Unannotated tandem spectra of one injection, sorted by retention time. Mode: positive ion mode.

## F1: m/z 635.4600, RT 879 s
M/Z,Height
574.4573,3
575.4376,17
617.4811,56
618.4052,100
619.1574,4

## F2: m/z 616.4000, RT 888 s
M/Z,Height
121.0647,30
133.0645,37
133.0857,100
134.0681,19
135.0802,63
136.0835,32
147.0801,21
165.0909,39
173.0961,28
174.0994,18
177.1114,15
191.1070,8
209.1182,15
219.1039,8
220.1042,8
247.2054,48
285.1482,42
286.1514,45
287.1544,29
291.2314,79
327.1854,8
599.2950,24

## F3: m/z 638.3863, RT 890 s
M/Z,Height
184.0215,8
298.9832,4
439.4132,4
459.1925,12
577.4016,7
578.4834,10
583.3292,4
602.4056,6
603.4303,5
619.5806,6
620.4634,100
621.4003,82

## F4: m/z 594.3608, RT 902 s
M/Z,Height
534.4124,6
559.3507,7
575.5394,6
576.4422,100
577.3981,82

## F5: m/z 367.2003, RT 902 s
M/Z,Height
233.1511,3
261.1462,23
269.1278,7
297.1229,88
303.2295,4
315.1333,6
331.2243,55
339.2061,6
367.2009,100

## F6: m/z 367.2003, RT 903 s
M/Z,Height
297.1257,100
311.1525,5
331.2180,54
339.1956,6
348.2721,3
349.2520,11

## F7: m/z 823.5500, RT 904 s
M/Z,Height
103.0390,100
121.0647,6
133.0857,6
147.0651,9
147.0803,5
149.0961,3
165.0909,4
184.0732,4
247.2056,19
291.2316,19

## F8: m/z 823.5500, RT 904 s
M/Z,Height
235.0505,6
247.1611,2
279.0974,2
291.1830,8
335.2202,4
763.5302,100
764.1566,5
805.9543,3
806.5811,46
807.5412,14

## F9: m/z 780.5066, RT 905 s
M/Z,Height
191.0174,3
235.0545,13
247.1476,4
279.1024,6
291.1832,17
299.1354,2
317.2072,3
323.1043,3
335.2138,9
367.2183,2
637.3497,4
639.5587,3
719.6364,7
720.5346,73
721.5283,3
745.4004,3
762.7370,7
763.5412,100

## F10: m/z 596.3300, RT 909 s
M/Z,Height
184.0732,100

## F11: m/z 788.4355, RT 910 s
M/Z,Height
183.9955,16
375.2302,3
393.2213,4
419.1985,10
603.5508,7
619.3054,4
659.3716,3
677.3729,33
753.4111,100

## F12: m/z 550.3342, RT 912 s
M/Z,Height
265.1333,21
313.2598,3
409.3444,3
445.3272,5
463.2306,3
506.2577,7
507.2561,44
532.4539,14
533.3655,100
541.5576,18

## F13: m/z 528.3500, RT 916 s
M/Z,Height
385.2938,6
386.3065,16
387.3001,22
485.3589,100
485.9825,4
509.3259,2
510.3371,4

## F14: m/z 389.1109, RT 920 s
M/Z,Height
90.9201,12
183.1835,14
189.8783,13
210.9294,12
252.2364,11
253.9556,14
315.2260,18
351.2053,76
352.2094,36
353.2031,100
359.0813,13

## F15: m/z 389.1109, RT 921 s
M/Z,Height
221.2207,6
277.1805,5
288.3619,11
297.0117,26
304.3696,6
307.2983,5
315.1506,17
329.3005,7
332.2300,9
333.1288,46
342.3314,9
343.2233,8
345.2933,9
347.2777,6
351.1995,35
352.1798,18
353.2052,42
354.3063,5
361.2747,12
370.2669,19
371.2332,100
372.2645,20

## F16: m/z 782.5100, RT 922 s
M/Z,Height
183.9979,5
191.0016,7
235.0218,31
236.0391,15
237.0685,5
247.1251,9
248.1253,7
279.0517,13
280.0665,9
291.1776,31
292.1692,28
293.1582,10
323.1157,6
335.1953,13
336.2149,15
337.2226,6
638.4214,9
639.4134,8
722.5184,7
723.5128,27
764.4847,67
765.5020,100

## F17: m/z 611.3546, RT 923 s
M/Z,Height
184.0382,9
355.1478,52
356.0661,66
421.3450,13
449.2290,15
472.3168,9
495.3469,11
499.2518,17
551.3940,10
555.2804,34
565.4044,16
575.2740,14
576.4849,18
581.5148,29
593.2450,100
594.1926,54
594.9506,73
596.0309,26
602.4086,9

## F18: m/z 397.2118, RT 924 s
M/Z,Height
119.0476,41
133.0129,37
171.1794,2
173.1089,3
199.0761,6
207.0364,5
217.0824,4
245.0967,3
247.1053,34
263.1042,52
271.1352,49
277.1069,2
291.1855,3
297.1080,100
327.1982,3
341.1236,8
351.1921,7
361.2262,12
367.2983,7
369.3166,4
379.2343,41
397.2129,4

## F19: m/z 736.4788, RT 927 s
M/Z,Height
175.0681,3
191.0571,5
235.0869,20
247.1942,7
255.1682,3
279.1149,9
289.2371,2
291.2207,29
299.1749,3
305.2426,2
317.2380,4
323.1201,5
335.2374,14
367.1789,3
411.1974,2
593.3395,9
675.5462,4
676.5240,32
718.5817,3
719.5132,100
720.1944,4

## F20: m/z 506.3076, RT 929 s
M/Z,Height
265.1259,10
325.0425,3
407.1557,5
469.3093,2
487.3430,2
488.3388,12
489.3337,100

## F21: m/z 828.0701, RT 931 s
M/Z,Height
339.9666,44
453.1073,2
453.9947,100
809.6725,2
811.0108,51

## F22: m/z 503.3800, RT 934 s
M/Z,Height
361.2617,17
362.2251,85
362.8297,4
484.3488,3
485.3395,63
486.3363,100

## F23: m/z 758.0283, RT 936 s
M/Z,Height
103.9776,5
159.8118,5
184.0730,32
278.7918,7
336.0454,6
340.0042,100
359.1931,5
451.6627,6
508.2071,6
614.2524,6
641.2740,5
664.2859,6
704.8427,7
739.4258,6
745.8123,5

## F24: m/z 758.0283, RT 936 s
M/Z,Height
184.0125,33
281.0383,3
339.9744,100
503.2230,3
654.9274,5
698.5273,3
721.6450,3
722.4667,3
739.4594,6
740.4413,13
741.1573,11

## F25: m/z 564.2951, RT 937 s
M/Z,Height
119.0853,100
133.0647,14
216.8896,6
237.9688,7
257.1647,6
305.6908,6
315.6945,5
328.7578,7
367.1659,12
423.1927,14
433.1900,6

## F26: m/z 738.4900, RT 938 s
M/Z,Height
191.0993,4
235.0628,16
236.0685,8
237.0494,5
247.1584,4
248.2144,3
279.0839,6
280.0920,5
291.1858,16
292.1942,15
293.2006,10
323.1444,3
335.2411,6
336.2086,8
337.2405,6
395.2418,3
594.3569,4
595.3541,8
678.4824,5
703.4044,3
720.4921,11
721.4955,100

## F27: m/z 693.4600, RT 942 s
M/Z,Height
191.0432,4
235.0583,13
236.0594,6
247.1616,3
248.1652,3
279.0791,6
280.1008,3
291.1928,13
292.1930,14
323.1380,3
335.2136,7
336.2354,9
549.2948,4
550.2930,8
632.4706,2
633.4818,7
675.4881,8
676.4821,100

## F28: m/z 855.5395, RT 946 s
M/Z,Height
296.1803,25
310.1814,12
340.1968,23
384.2449,17
428.2845,14
440.3292,21
471.3226,20
484.3652,35
515.3106,17
528.3745,52
572.4547,35
616.4761,38
660.5070,16
676.4986,16
704.5400,100
707.4407,18
720.5259,21
721.4742,20
735.4610,15
748.5657,21
764.5671,57
838.5679,13

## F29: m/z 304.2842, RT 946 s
M/Z,Height
91.0543,4
118.0862,2
122.0811,13
212.2371,6
221.1509,1
233.1503,1
242.2194,1
256.2632,24
286.2739,2
304.2821,100

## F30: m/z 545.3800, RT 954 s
M/Z,Height
104.1069,11
121.0646,21
133.0639,10
133.0857,82
137.0595,19
147.0804,8
163.0753,12
165.0907,37
177.1121,18
181.0857,13
184.0732,100
185.0769,20
209.1173,14
225.1118,10
247.2050,17
271.1544,6
291.2316,39
307.2272,16
308.2298,14
359.2052,39
485.3470,13
545.3842,18

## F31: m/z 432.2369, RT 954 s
M/Z,Height
151.0726,6
221.1506,2
233.1506,4
235.1666,8
245.1509,3
271.2828,2
279.1925,9
291.1930,3
303.2285,3
315.2287,6
317.2446,9
318.2467,3
331.2232,6
349.2381,2
361.2706,100
362.2735,26

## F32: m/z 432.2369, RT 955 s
M/Z,Height
279.1355,4
288.2472,6
304.2579,3
305.1827,2
315.2255,3
317.2025,20
318.2128,6
320.7160,3
322.9749,3
331.1873,4
343.2102,5
349.2764,2
361.2518,100
362.2458,28
376.2513,3
385.2865,4
386.3475,3
397.2882,2
413.2809,6
414.2459,18
415.2164,44
416.1597,2

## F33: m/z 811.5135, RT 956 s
M/Z,Height
296.1308,37
310.1648,15
340.1918,25
384.2380,18
427.3007,15
428.2600,17
440.3148,27
471.3333,22
484.3599,54
515.3217,23
528.3632,41
572.4163,47
616.4427,19
632.4409,15
660.4711,100
663.4143,15
676.4664,21
677.4120,22
691.3922,15
704.4878,24
720.4963,58
794.5339,17

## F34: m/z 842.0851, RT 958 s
M/Z,Height
339.9647,33
440.0546,2
468.0239,100
485.9986,5
825.0485,38

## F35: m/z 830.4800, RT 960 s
M/Z,Height
195.0704,8
196.9877,8
235.0636,11
241.0372,10
247.1339,23
255.1281,9
279.2076,9
283.0363,26
284.0666,14
285.0375,52
291.1594,78
292.2531,25
299.1838,11
327.1711,9
329.0742,18
335.1894,39
336.2517,15
686.3607,10
687.3998,16
812.5452,71
813.4883,100
814.5546,10

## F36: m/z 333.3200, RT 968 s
M/Z,Height
74.1025,5
85.1195,3
86.0823,3
118.1341,3
122.0577,100
270.2695,6
284.2889,29
285.2680,3
314.3050,19
315.2824,3

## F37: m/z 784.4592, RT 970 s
M/Z,Height
107.0258,4
121.0648,8
133.0858,6
147.0803,6
149.0961,3
151.0155,100
151.0516,4
165.0909,7
184.0733,5
195.0417,7
209.1173,2
247.2054,23
273.2213,3
283.0947,2
291.2316,27

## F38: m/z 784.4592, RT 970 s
M/Z,Height
175.0113,5
191.0373,4
194.9963,14
235.0713,11
238.9901,13
247.1559,19
255.0913,9
273.1577,6
279.1114,8
283.0224,73
289.2049,7
291.1889,84
299.1700,10
317.2180,11
327.0477,23
335.2170,40
371.0593,9
379.1751,5
415.1509,8
459.2598,5
641.3188,29
767.4246,100

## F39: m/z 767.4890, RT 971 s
M/Z,Height
90.0186,54
103.0752,35
117.0909,63
131.0701,39
133.0857,100
147.0800,23
161.0957,30
161.1168,37
175.0965,23
175.1114,22
177.1120,28
219.1371,32
247.2052,51
263.1640,19
266.1947,20
291.2314,89
296.2059,21
310.2216,35
440.3362,24
484.3619,21
528.3881,44
616.4410,51

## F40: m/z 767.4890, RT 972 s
M/Z,Height
296.1909,47
310.2082,19
340.2198,30
384.2651,21
427.3218,17
440.3274,48
471.3653,31
472.2960,17
484.3544,43
515.3931,19
528.4009,54
559.3670,17
572.4357,24
588.4410,15
616.4572,100
619.3849,15
632.4636,18
633.4113,23
660.4866,21
676.4895,55
704.4944,16
750.5175,22

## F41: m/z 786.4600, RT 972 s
M/Z,Height
109.0228,4
121.0647,13
133.0858,8
147.0802,9
149.0956,3
151.0155,48
152.0187,8
153.0125,100
153.0477,5
163.1113,3
165.0908,12
184.0731,46
191.1062,3
195.0411,3
197.0386,5
209.1168,3
247.2052,29
248.2081,5
273.2204,4
285.0913,2
291.2315,33
292.2349,8

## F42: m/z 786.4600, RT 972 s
M/Z,Height
184.0024,31
196.9794,10
235.0677,9
241.0002,13
247.1290,18
255.1579,8
273.2017,7
279.0926,9
283.0362,22
284.0401,11
285.0312,58
291.1802,85
292.1659,20
299.2221,8
317.2394,10
329.0704,19
335.2003,40
336.2063,10
642.3162,9
643.2938,29
768.4949,62
769.4067,100

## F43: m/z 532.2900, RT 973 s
M/Z,Height
270.1937,3
271.1811,2
359.1856,2
360.1962,4
389.2885,29
390.2847,90
391.2672,100
486.3586,16
487.3565,4
514.3139,2

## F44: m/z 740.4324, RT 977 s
M/Z,Height
150.9066,11
165.0109,5
195.0430,18
209.1035,8
235.0609,9
239.0627,14
247.1544,16
255.0965,8
279.1629,7
283.0231,62
291.1904,83
299.1056,9
317.1785,11
327.0537,23
335.2047,41
371.1311,11
415.0958,7
597.2415,49
599.4729,8
705.5134,6
722.4916,11
723.4368,100

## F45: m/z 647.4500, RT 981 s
M/Z,Height
191.0784,4
209.0530,2
235.0902,15
247.2308,3
273.2322,2
279.1325,6
291.2487,23
317.3218,2
323.1677,4
335.2531,11
505.3000,14
584.3798,2
587.4416,66
629.5791,5
630.4733,100
631.4583,39

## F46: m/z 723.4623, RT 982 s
M/Z,Height
239.0978,21
252.1447,19
283.1553,17
296.1753,50
310.1989,21
340.1985,40
384.2602,19
396.2444,19
427.3272,25
428.2895,23
440.3288,48
441.3254,17
471.2944,35
484.3641,58
515.3911,30
528.3952,23
572.4455,100
575.3397,40
616.4851,22
632.4686,52
660.4795,19
706.4902,70

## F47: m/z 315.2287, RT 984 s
M/Z,Height
89.0565,11
117.0582,100
121.0448,11
133.0132,40
147.0975,3
165.0376,52
177.0674,16
187.0568,62
193.0667,15
195.0659,9
209.0727,68
221.1607,6
227.1235,16
245.1342,26
253.0633,6
255.1331,5
259.1960,8
269.1601,23
271.1138,6
273.1633,5
287.2106,4
297.1442,52

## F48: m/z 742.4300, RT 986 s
M/Z,Height
109.0227,4
121.0646,10
133.0857,7
147.0802,9
149.0959,3
151.0155,30
152.0187,6
153.0125,100
153.0480,4
165.0909,12
191.1063,2
197.0385,6
209.1169,4
247.2053,24
248.2083,3
273.2199,3
285.0909,2
291.2313,32
292.2351,4
293.2377,3
742.4323,3

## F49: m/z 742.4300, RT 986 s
M/Z,Height
152.9631,16
197.0190,9
235.0681,7
241.0169,11
247.1660,16
255.1293,6
279.1406,8
283.0587,10
284.2188,7
285.0470,53
291.1908,66
292.2008,8
299.1768,6
317.2527,6
329.0959,17
335.2348,36
336.3069,5
373.1113,9
379.2433,5
599.2994,34
724.5727,7
725.4312,100

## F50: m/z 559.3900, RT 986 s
M/Z,Height
103.0401,10
121.0652,34
133.0857,100
165.0908,67
177.1111,26
209.1179,26
261.2214,22
275.1387,9
303.2242,11
305.2464,74
339.3059,10
359.2052,80
416.3904,12
499.3661,17
552.1539,9

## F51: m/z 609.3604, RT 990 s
M/Z,Height
119.0853,1
523.2485,1
533.3445,3
534.3469,1
609.3589,100

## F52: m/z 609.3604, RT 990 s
M/Z,Height
285.2522,12
325.2650,13
355.0839,45
365.2205,10
429.2800,18
475.3581,9
493.3290,10
503.0403,44
537.5297,8
539.4249,8
549.3263,15
552.4121,12
553.3544,45
563.3572,23
565.5698,9
573.4893,12
574.3643,12
579.3922,25
591.3964,100
592.2761,81
600.3664,16
601.1826,19

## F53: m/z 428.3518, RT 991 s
M/Z,Height
98.9841,17
116.1446,2
122.0092,2
133.0648,6
141.1496,3
151.0724,4
155.0479,3
187.0739,6
208.9525,4
210.1870,3
225.1463,2
238.1606,3
270.2776,4
271.1520,4
281.1626,3
282.1300,7
309.2070,5
309.2778,12
311.2920,6
381.2180,10
382.2187,100
401.3570,3

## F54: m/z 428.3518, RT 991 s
M/Z,Height
243.0117,8
271.1231,7
285.1939,4
299.1487,32
309.2367,4
311.3677,3
318.8864,6
341.0086,9
355.2513,26
372.2197,6
381.2175,11
382.2280,100
392.2507,4
393.2061,6
397.2690,20
410.2717,33
411.2530,31

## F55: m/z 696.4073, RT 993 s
M/Z,Height
150.9615,31
165.0125,8
194.9950,12
209.0409,12
235.0716,9
239.0093,11
247.1293,14
253.0981,6
255.1188,6
279.0891,6
283.0375,61
291.1783,77
297.1198,6
317.1655,8
327.0414,20
335.2200,35
371.0902,12
379.2774,5
511.4666,4
553.2325,72
678.4572,10
679.4012,100

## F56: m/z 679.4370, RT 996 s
M/Z,Height
239.0785,22
252.1142,17
283.1201,15
296.1375,55
340.1797,33
383.2389,18
384.2019,24
396.2740,17
427.2820,26
440.2977,54
441.2759,15
471.3217,38
484.3600,18
515.3767,29
528.3693,95
531.3082,47
572.4449,17
588.4028,35
603.4529,15
616.3768,22
661.3593,16
662.4540,100

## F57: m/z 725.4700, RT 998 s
M/Z,Height
296.1783,35
297.1738,31
340.2014,22
341.2327,22
364.2303,53
365.2302,46
429.3099,27
441.3217,30
442.4072,46
473.4512,28
486.4397,51
517.3903,27
573.5028,27
574.4617,100
577.3593,31
591.4317,26
618.4579,27
634.4687,70
662.5782,32
666.6238,34
707.3428,44
708.4587,51

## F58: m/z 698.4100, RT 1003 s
M/Z,Height
109.0227,4
121.0648,15
133.0856,6
147.0800,9
149.0958,3
151.0156,22
152.0190,6
153.0125,100
153.0481,4
165.0910,14
191.1065,3
197.0386,7
209.1167,4
247.2054,24
273.2213,2
285.0901,2
291.2316,31
292.2347,3

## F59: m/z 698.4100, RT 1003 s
M/Z,Height
150.9585,6
152.9711,29
165.0218,6
197.0049,8
209.0773,7
235.1657,6
241.0097,8
247.1506,12
255.1262,5
279.1249,5
283.0738,5
284.0729,6
285.0543,45
291.1846,56
292.2049,7
317.2462,6
329.0829,16
335.2339,30
373.1082,7
555.2587,49
680.5072,7
681.4218,100

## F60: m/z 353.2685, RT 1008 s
M/Z,Height
133.0300,5
165.0483,6
203.0637,4
227.0966,100
269.1764,3
271.1945,3
279.2061,4
283.0993,4
291.1920,28
293.1189,3
295.2445,4
297.1106,54
307.1687,7
309.1588,3
311.1361,3
315.1984,21
317.2336,6
325.2035,6
335.1949,39
336.2220,5

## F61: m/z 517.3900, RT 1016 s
M/Z,Height
209.0396,3
235.0235,2
373.1464,20
374.1310,16
459.2167,4
461.1948,4
499.3270,18
500.3408,100

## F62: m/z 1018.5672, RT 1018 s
M/Z,Height
334.1887,9
493.3584,23
549.3139,42
569.3570,13
648.8480,11
756.4794,9
758.5993,33
777.4383,100
793.4236,11
824.2521,14
833.5200,71
843.3630,9
853.5411,9
882.7878,15
898.7044,12
918.0876,14
958.5428,14
971.7789,9
983.0169,14
983.6736,31
1000.8110,92
1001.7365,45

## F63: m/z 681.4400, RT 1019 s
M/Z,Height
296.1530,37
297.1543,31
298.2261,27
385.3718,24
429.4041,18
441.4124,27
442.3243,30
473.3845,30
486.5016,27
516.4311,18
517.4644,34
529.3972,24
530.4197,100
533.3300,25
546.4313,18
547.5161,21
561.4693,22
574.3991,25
590.4916,51
618.4096,27
663.4118,65
664.4554,51

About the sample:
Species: Homo sapiens
Instrument: LTQ Orbitrap Velos
Study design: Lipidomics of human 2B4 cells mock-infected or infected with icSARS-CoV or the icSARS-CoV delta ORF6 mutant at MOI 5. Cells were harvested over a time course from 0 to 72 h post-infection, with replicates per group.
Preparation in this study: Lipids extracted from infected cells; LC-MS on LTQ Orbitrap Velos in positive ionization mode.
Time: 48 h post-infection
Dose: MOI 5
Strain: 2B4
Method: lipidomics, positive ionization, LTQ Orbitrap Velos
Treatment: icSARS-CoV infection
Material: cells
Title: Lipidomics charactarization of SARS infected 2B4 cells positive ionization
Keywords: proteomics
